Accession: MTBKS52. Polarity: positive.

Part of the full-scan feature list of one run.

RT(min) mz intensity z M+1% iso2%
15.77 508.497 2.9e1 - - -
15.77 577.566 2.8e1 - - -
15.77 245.887 2.6e1 - - -
15.77 561.531 2.1e1 - - -
15.77 647.640 2.0e1 - - -
15.77 513.513 1.6e1 - - -
15.77 113.973 1.2e1 - - -
15.77 500.528 1.1e1 - - -
15.77 486.500 9.1e0 - - -
15.78 243.890 5.7e1 - - -
15.78 536.529 4.9e1 - - -
15.78 579.576 4.3e1 - - -
15.78 223.994 3.7e1 - - -
15.78 512.521 3.4e1 - - -
15.78 526.548 3.4e1 - - -
15.78 633.614 2.8e1 - - -
15.78 927.254 2.7e1 1 74 -
15.78 715.208 2.4e1 - - -
15.78 482.479 1.6e1 - - -
15.78 149.025 1.3e1 - - -
15.78 453.788 1.3e1 - - -
15.79 632.618 4.4e1 - - -
15.79 250.187 1.0e1 - - -
15.80 581.588 3.0e1 - - -
15.80 692.695 2.8e1 - - -
15.80 614.589 2.5e1 - - -
15.80 642.604 2.5e1 - - -
15.80 507.475 1.9e1 - - -
15.80 171.158 1.1e1 - - -
15.80 592.585 5.6e1 - - -
15.80 574.536 3.5e1 - - -
15.80 676.686 2.9e1 - - -
15.80 498.498 2.7e1 - - -
15.80 661.645 1.8e1 - - -
15.80 142.993 1.8e1 - - -
15.81 524.529 4.4e1 - - -
15.81 646.626 3.5e1 - - -
15.81 245.894 2.5e1 - - -
15.81 583.598 2.0e1 - - -
15.81 626.683 1.3e1 - - -
15.81 485.501 9.1e0 - - -
15.82 562.548 5.0e1 - - -
15.82 540.567 5.0e1 - - -
15.82 526.537 4.2e1 - - -
15.82 605.593 3.5e1 - - -
15.82 591.574 3.3e1 - - -
15.82 560.529 2.8e1 - - -
15.82 690.701 2.7e1 - - -
15.83 576.558 5.8e1 - - -
15.83 617.591 3.5e1 - - -
15.83 567.576 2.9e1 - - -
15.83 100.013 2.5e1 - - -
15.83 115.966 2.1e1 - - -
15.83 612.647 1.9e1 - - -
15.84 604.588 5.5e1 - - -
15.84 608.608 4.8e1 - - -
15.84 546.513 2.7e1 - - -
15.84 665.673 1.9e1 - - -
15.84 615.578 1.7e1 - - -
15.84 102.093 1.3e1 - - -
15.84 478.431 1.2e1 - - -
15.84 684.637 1.2e1 - - -
15.85 552.554 5.7e1 - - -
15.85 588.555 4.1e1 - - -
15.85 633.633 2.7e1 - - -
15.85 496.502 2.4e1 - - -
15.85 114.025 1.1e1 - - -
15.85 663.458 9.4e0 - - -
15.86 535.508 2.6e1 - - -
15.86 686.670 2.1e1 - - -
15.86 184.994 5.5e1 - - -
15.86 406.340 4.8e1 - - -
15.86 534.510 3.7e1 - - -
15.86 520.489 3.2e1 - - -
15.86 551.553 2.9e1 - - -
15.86 644.610 2.8e1 - - -
15.86 649.633 2.2e1 - - -
15.86 486.509 1.1e1 - - -
15.87 182.967 5.1e1 - - -
15.87 553.553 3.2e1 - - -
15.87 512.529 2.9e1 - - -
15.87 339.353 2.3e1 - - -
15.87 413.278 2.1e1 - - -
15.87 494.477 2.0e1 - - -
15.87 470.478 1.8e1 - - -
15.87 670.646 1.8e1 - - -
15.87 385.237 1.6e1 - - -
15.87 714.710 1.4e1 - - -
15.87 301.144 1.4e1 - - -
15.87 363.264 1.0e1 - - -
15.87 124.092 9.3e0 - - -
15.88 564.555 5.8e1 - - -
15.88 582.599 4.9e1 - - -
15.88 634.628 3.8e1 - - -
15.88 674.671 3.1e1 - - -
15.88 704.706 2.2e1 - - -
15.88 100.017 2.2e1 - - -
15.89 223.994 3.8e1 - - -
15.89 597.622 2.8e1 - - -
15.89 182.198 2.5e1 - - -
